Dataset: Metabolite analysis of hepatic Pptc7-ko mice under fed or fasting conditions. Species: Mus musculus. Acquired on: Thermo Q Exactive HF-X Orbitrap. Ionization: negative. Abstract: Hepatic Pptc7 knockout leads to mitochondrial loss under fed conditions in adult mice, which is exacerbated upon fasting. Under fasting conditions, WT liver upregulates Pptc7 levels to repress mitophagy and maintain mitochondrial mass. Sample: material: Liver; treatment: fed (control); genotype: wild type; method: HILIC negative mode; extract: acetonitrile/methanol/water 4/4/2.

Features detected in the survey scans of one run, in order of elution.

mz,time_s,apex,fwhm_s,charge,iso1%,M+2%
243.960,33,1.4e6,3,-,-,-
319.228,33,9.5e5,5,-,-,-
557.457,33,3.8e6,3,-,-,-
337.236,33,3.0e6,3,-,-,-
247.170,33,3.0e6,2,-,-,-
103.976,33,1.8e6,3,-,-,-
506.294,33,1.2e6,2,-,-,-
112.627,34,3.7e6,3,-,-,-
152.977,34,3.2e6,3,-,-,-
299.259,34,3.1e6,3,-,-,-
112.690,34,3.1e6,4,-,-,-
269.212,34,2.7e6,4,-,-,-
113.280,34,2.6e6,3,-,-,-
295.227,34,2.4e6,4,-,-,-
113.278,34,2.1e6,4,-,-,-
290.143,34,1.4e6,2,-,-,-
98.948,34,1.0e6,8,-,-,-
93.034,34,1.0e6,5,-,-,-
368.154,34,5.1e6,2,-,-,-
302.143,34,2.7e6,3,-,-,-
450.232,34,2.4e6,3,-,-,-
213.963,34,2.4e6,3,-,-,-
806.498,35,5.7e6,2,-,-,-
859.531,35,5.4e6,2,-,-,-
278.143,35,4.2e6,2,-,-,-
271.228,35,3.7e6,3,-,-,-
448.216,35,2.6e6,3,-,-,-
796.521,35,2.6e6,2,-,-,-
390.159,35,2.3e6,2,-,-,-
503.266,35,1.7e6,2,-,-,-
239.165,35,5.6e6,2,-,-,-
361.201,35,5.4e6,2,-,-,-
228.160,35,5.0e6,2,-,-,-
293.176,35,4.6e6,2,-,-,-
241.181,35,3.9e6,2,-,-,-
257.175,35,3.1e6,2,-,-,-
253.181,35,3.0e6,2,-,-,-
256.191,35,2.6e6,2,-,-,-
363.217,35,2.1e6,2,-,-,-
243.196,35,2.1e6,2,-,-,-
293.212,35,2.0e6,4,-,-,-
185.118,35,2.0e6,3,-,-,-
267.160,35,1.8e6,3,-,-,-
267.197,35,1.7e6,2,-,-,-
599.320,36,2.6e6,2,-,-,-
357.222,36,6.7e5,2,-,-,-
123.901,36,1.8e6,7,-,-,-
128.034,36,1.6e6,6,-,-,-
201.025,36,1.5e6,4,-,-,-
315.174,36,1.2e6,3,-,-,-
235.973,36,1.2e6,4,-,-,-
599.262,36,1.0e6,5,-,-,-
186.113,36,1.0e6,4,-,-,-
392.186,36,9.7e5,2,-,-,-
598.292,36,8.8e5,3,-,-,-
568.267,36,6.0e5,3,-,-,-
488.238,37,4.8e6,6,1,27,-
217.002,37,1.8e6,4,-,-,-
73.028,37,1.7e6,12,-,-,-
678.291,37,1.0e6,4,1,39,-
411.193,37,6.8e5,6,-,-,-
166.993,37,6.5e5,4,-,-,-
156.990,37,4.6e6,6,-,-,-
223.019,37,3.8e6,5,-,-,-
124.001,37,3.7e6,6,-,-,-
100.932,37,1.9e6,3,-,-,-
101.001,37,1.6e6,8,-,-,-
201.918,37,1.2e6,4,-,-,-
286.951,37,1.1e6,6,-,-,-
127.000,37,1.0e6,5,-,-,-
276.992,37,9.1e5,6,-,-,-
146.907,37,8.9e5,3,-,-,-
363.252,37,7.1e5,15,-,-,-
203.916,37,6.2e5,2,-,-,-
337.236,38,2.0e6,4,1,19,-
305.023,38,1.3e6,6,-,-,-
714.508,39,4.4e6,7,1,44,18
169.016,39,4.2e6,6,-,-,-
810.529,39,3.9e6,5,-,-,-
835.532,39,3.7e6,5,1,42,8
740.523,39,3.6e6,9,1,44,-
235.953,39,2.9e6,9,-,-,-
188.986,39,2.8e6,3,-,-,-
857.517,39,2.3e6,5,-,-,-
742.539,39,2.3e6,5,1,38,-
844.511,39,2.2e6,5,1,50,-
208.934,39,1.9e6,15,-,-,-
186.973,39,1.5e6,5,-,-,-
736.490,39,1.4e6,5,1,44,-
856.510,39,1.4e6,4,-,-,-
883.534,39,1.2e6,4,1,50,-
365.233,39,1.1e6,7,-,-,-
833.517,39,1.1e6,4,-,-,-
333.111,39,1.1e6,3,-,-,-
748.525,39,1.1e6,4,-,-,-
848.541,39,1.0e6,5,1,64,-
723.481,39,9.3e5,7,2,90,-
859.529,39,7.7e5,3,1,39,-
722.513,39,7.3e5,5,1,56,-
832.511,39,6.8e5,6,-,-,-
